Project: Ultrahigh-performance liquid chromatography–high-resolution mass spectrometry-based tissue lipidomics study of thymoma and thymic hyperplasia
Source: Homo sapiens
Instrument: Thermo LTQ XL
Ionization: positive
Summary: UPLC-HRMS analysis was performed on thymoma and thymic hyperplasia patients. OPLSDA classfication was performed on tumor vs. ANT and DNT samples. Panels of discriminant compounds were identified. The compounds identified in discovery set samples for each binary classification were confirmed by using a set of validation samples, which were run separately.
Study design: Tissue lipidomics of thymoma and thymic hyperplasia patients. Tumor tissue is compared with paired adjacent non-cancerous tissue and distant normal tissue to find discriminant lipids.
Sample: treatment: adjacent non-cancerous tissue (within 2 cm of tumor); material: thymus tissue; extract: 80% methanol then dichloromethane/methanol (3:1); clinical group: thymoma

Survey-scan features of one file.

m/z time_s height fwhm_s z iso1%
198.123 780 1.2e3 8 - -
140.070 780 1.2e3 8 - -
208.133 781 2.1e3 38 - -
132.099 781 1.2e3 11 - -
257.175 782 1.1e3 15 - -
104.114 783 1.6e3 16 - -
196.125 783 1.4e3 7 - -
202.143 783 1.3e3 17 - -
237.097 783 1.1e3 6 - -
417.375 783 1.1e3 39 - -
429.363 785 2.0e3 12 - -
112.094 785 1.7e3 21 - -
966.064 785 1.7e3 9 - -
618.283 785 1.6e3 9 - -
144.138 785 1.6e3 9 - -
736.539 785 1.5e3 13 - -
352.231 785 1.4e3 19 - -
214.143 785 1.3e3 15 - -
500.918 785 1.1e3 9 - -
315.452 785 1.1e3 10 - -
654.564 786 1.5e3 13 - -
305.302 786 1.1e3 13 - -
166.107 787 2.3e3 70 - -
137.070 787 1.9e3 50 - -
355.038 787 1.7e3 16 - -
792.667 787 1.5e3 8 - -
124.075 787 1.4e3 17 - -
101.070 787 1.1e3 23 - -
375.364 787 1.1e3 9 - -
142.086 788 2.2e3 141 - -
431.410 788 1.7e3 50 - -
177.102 788 1.3e3 23 - -
260.185 788 1.2e3 11 - -
332.330 789 1.5e3 16 - -
267.065 789 1.3e3 9 - -
196.755 790 1.5e3 12 - -
209.023 790 1.5e3 45 - -
178.158 790 1.3e3 13 - -
489.395 790 1.1e3 9 - -
145.097 791 1.8e3 55 - -
